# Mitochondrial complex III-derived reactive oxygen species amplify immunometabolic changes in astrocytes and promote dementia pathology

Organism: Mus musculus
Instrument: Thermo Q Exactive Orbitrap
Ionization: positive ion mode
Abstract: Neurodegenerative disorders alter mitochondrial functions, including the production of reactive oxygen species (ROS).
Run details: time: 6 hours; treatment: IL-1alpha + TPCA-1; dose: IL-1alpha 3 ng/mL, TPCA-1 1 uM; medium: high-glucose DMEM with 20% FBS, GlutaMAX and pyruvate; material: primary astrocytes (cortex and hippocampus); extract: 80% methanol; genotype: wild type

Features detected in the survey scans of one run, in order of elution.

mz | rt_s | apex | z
712.565 | 626 | 1.6e5 | -
224.994 | 626 | 1.3e5 | -
332.094 | 626 | 1.3e5 | -
78.784 | 626 | 1.2e5 | -
605.060 | 627 | 4.0e5 | -
785.076 | 627 | 3.6e5 | -
656.067 | 627 | 2.6e5 | -
419.551 | 627 | 1.7e5 | -
871.077 | 627 | 1.5e5 | -
398.019 | 628 | 4.1e5 | -
75.031 | 628 | 3.1e5 | -
74.023 | 628 | 2.3e5 | -
253.032 | 628 | 1.8e5 | -
337.050 | 628 | 1.8e5 | -
266.021 | 628 | 1.6e5 | -
79.672 | 628 | 1.4e5 | -
290.125 | 628 | 8.2e4 | -
773.074 | 629 | 4.4e5 | -
127.021 | 629 | 4.3e5 | -
190.118 | 629 | 3.9e5 | -
626.079 | 629 | 3.6e5 | -
388.033 | 629 | 3.5e5 | -
723.050 | 629 | 3.4e5 | -
783.078 | 629 | 3.1e5 | -
172.073 | 629 | 3.1e5 | -
874.072 | 629 | 2.5e5 | 1
232.042 | 629 | 2.2e5 | -
201.015 | 629 | 2.2e5 | -
324.528 | 629 | 2.0e5 | -
400.016 | 629 | 9.4e4 | -
78.783 | 629 | 5.7e4 | -
607.057 | 630 | 3.8e5 | -
127.019 | 630 | 2.8e5 | -
85.052 | 630 | 2.8e5 | -
79.006 | 630 | 2.8e5 | -
79.450 | 630 | 2.7e5 | -
873.073 | 630 | 2.5e5 | -
79.005 | 630 | 1.2e5 | -
670.031 | 630 | 1.2e5 | -
341.044 | 630 | 1.2e5 | -
495.061 | 631 | 3.9e5 | -
152.983 | 631 | 3.6e5 | -
79.227 | 631 | 1.2e5 | -
606.060 | 631 | 1.0e5 | -
662.059 | 632 | 4.0e5 | -
79.228 | 632 | 3.5e5 | -
339.047 | 632 | 2.8e5 | -
128.070 | 632 | 2.8e5 | -
664.057 | 632 | 2.7e5 | -
154.979 | 632 | 2.7e5 | -
112.039 | 632 | 2.5e5 | -
713.565 | 632 | 2.5e5 | -
85.028 | 632 | 2.4e5 | -
80.049 | 632 | 1.1e5 | -
344.041 | 634 | 3.2e5 | -
130.040 | 634 | 2.6e5 | -
147.129 | 634 | 2.6e5 | -
85.052 | 634 | 2.6e5 | -
151.047 | 634 | 2.5e5 | -
130.068 | 634 | 2.3e5 | -
94.045 | 634 | 2.3e5 | -
130.089 | 634 | 2.1e5 | -
781.082 | 634 | 1.8e5 | -
147.125 | 635 | 3.0e5 | -
130.063 | 635 | 2.8e5 | -
198.004 | 635 | 2.5e5 | -
146.980 | 636 | 3.3e5 | -
181.037 | 636 | 3.1e5 | -
87.044 | 636 | 2.8e5 | -
397.044 | 636 | 1.8e5 | -
294.117 | 636 | 1.6e5 | -
289.040 | 637 | 1.2e5 | -
246.976 | 637 | 1.1e5 | -
211.012 | 637 | 1.1e5 | -
86.060 | 638 | 2.8e5 | -
316.982 | 638 | 4.1e4 | -
872.074 | 640 | 1.3e5 | -
323.180 | 640 | 1.2e5 | -
447.050 | 640 | 1.1e5 | -
147.038 | 640 | 9.9e4 | -
200.962 | 641 | 1.2e5 | -
549.064 | 641 | 1.2e5 | -
445.053 | 641 | 1.1e5 | -
557.051 | 641 | 9.0e4 | -
878.066 | 641 | 7.7e4 | -
195.010 | 642 | 1.3e5 | -
86.096 | 642 | 1.2e5 | -
302.070 | 642 | 1.1e5 | -
603.063 | 642 | 1.0e5 | -
134.081 | 642 | 6.0e4 | -
147.034 | 642 | 5.6e4 | -
258.117 | 643 | 1.3e5 | -
419.551 | 643 | 5.8e4 | -
168.043 | 644 | 2.2e5 | -
542.068 | 644 | 2.0e5 | -
343.546 | 644 | 1.1e5 | -
157.060 | 644 | 8.5e4 | -
546.026 | 644 | 7.8e4 | -
127.039 | 644 | 7.8e4 | -
406.053 | 644 | 7.4e4 | -
197.007 | 644 | 6.2e4 | -
116.034 | 645 | 1.7e5 | -
364.059 | 645 | 1.6e5 | -
198.965 | 645 | 1.5e5 | -
179.074 | 645 | 1.0e5 | -
325.112 | 645 | 8.1e4 | -
192.065 | 645 | 6.7e4 | -
203.006 | 645 | 5.8e4 | -
675.100 | 647 | 3.8e5 | 2
87.055 | 647 | 1.8e5 | -
201.053 | 647 | 1.5e5 | -
175.012 | 647 | 8.7e4 | -
161.128 | 647 | 7.4e4 | -
214.067 | 648 | 2.3e5 | -
76.037 | 648 | 2.3e5 | -
73.789 | 648 | 2.1e5 | -
180.061 | 648 | 1.7e5 | -
708.076 | 648 | 1.4e5 | -
350.101 | 648 | 1.4e5 | -
145.061 | 648 | 1.2e5 | -
139.086 | 648 | 1.1e5 | -
73.788 | 648 | 7.6e4 | -
138.068 | 648 | 7.1e4 | -
140.010 | 648 | 6.7e4 | -
237.011 | 648 | 6.6e4 | -
157.082 | 648 | 5.9e4 | -
412.105 | 648 | 4.9e4 | -
697.087 | 648 | 3.5e4 | -
360.149 | 649 | 4.1e5 | -
182.032 | 649 | 3.7e5 | -
199.056 | 649 | 3.7e5 | -
154.044 | 649 | 3.2e5 | -
288.105 | 649 | 2.7e5 | -
320.036 | 649 | 2.1e5 | -
233.113 | 649 | 2.1e5 | -
76.041 | 649 | 1.5e5 | -
782.629 | 649 | 1.5e5 | 2
77.036 | 649 | 1.2e5 | -
105.074 | 649 | 1.2e5 | -
119.058 | 649 | 1.1e5 | -
371.550 | 649 | 1.0e5 | -
274.009 | 649 | 7.8e4 | -
363.046 | 649 | 7.4e4 | -
236.049 | 649 | 7.3e4 | -
392.286 | 649 | 6.6e4 | -
149.070 | 649 | 6.3e4 | -
252.107 | 650 | 4.3e5 | -
182.081 | 650 | 3.2e5 | -
146.045 | 650 | 3.1e5 | -
150.058 | 650 | 3.0e5 | -
413.102 | 650 | 2.9e5 | -
313.064 | 650 | 2.2e5 | -
189.087 | 650 | 1.9e5 | -
335.046 | 650 | 1.6e5 | -
462.058 | 650 | 1.6e5 | -
86.096 | 650 | 1.6e5 | -
204.123 | 650 | 1.5e5 | -
298.053 | 650 | 1.4e5 | -
265.069 | 650 | 1.3e5 | -
198.097 | 650 | 1.3e5 | -
793.617 | 650 | 1.2e5 | -
146.081 | 650 | 1.1e5 | -
362.083 | 650 | 1.0e5 | -
234.097 | 650 | 9.8e4 | -
276.000 | 650 | 9.1e4 | -
145.049 | 650 | 9.0e4 | -
122.027 | 650 | 8.7e4 | -
136.075 | 650 | 8.1e4 | -
385.041 | 650 | 8.1e4 | -
219.047 | 650 | 7.6e4 | -
175.107 | 650 | 7.2e4 | -
145.097 | 650 | 7.0e4 | -
195.088 | 650 | 6.8e4 | -
165.054 | 650 | 6.3e4 | -
99.074 | 650 | 3.7e4 | -
249.095 | 651 | 4.2e5 | -
453.087 | 651 | 3.4e5 | -
170.092 | 651 | 3.0e5 | -
390.049 | 651 | 2.5e5 | 2
323.144 | 651 | 2.2e5 | -
210.087 | 651 | 2.1e5 | -
879.169 | 651 | 2.0e5 | 1
569.590 | 651 | 1.9e5 | -
273.108 | 651 | 1.8e5 | -
901.149 | 651 | 1.8e5 | -
246.156 | 651 | 1.5e5 | -
173.021 | 651 | 1.3e5 | -
288.118 | 651 | 1.2e5 | -
111.074 | 651 | 1.1e5 | -
138.055 | 651 | 1.0e5 | -
166.107 | 651 | 9.2e4 | -
203.052 | 651 | 9.1e4 | -
771.262 | 651 | 7.4e4 | -
163.136 | 651 | 3.8e4 | -
195.003 | 653 | 3.9e5 | -
155.042 | 653 | 3.4e5 | -
204.134 | 653 | 2.4e5 | -
156.069 | 653 | 2.2e5 | -
244.077 | 653 | 2.2e5 | -
342.072 | 653 | 2.1e5 | -
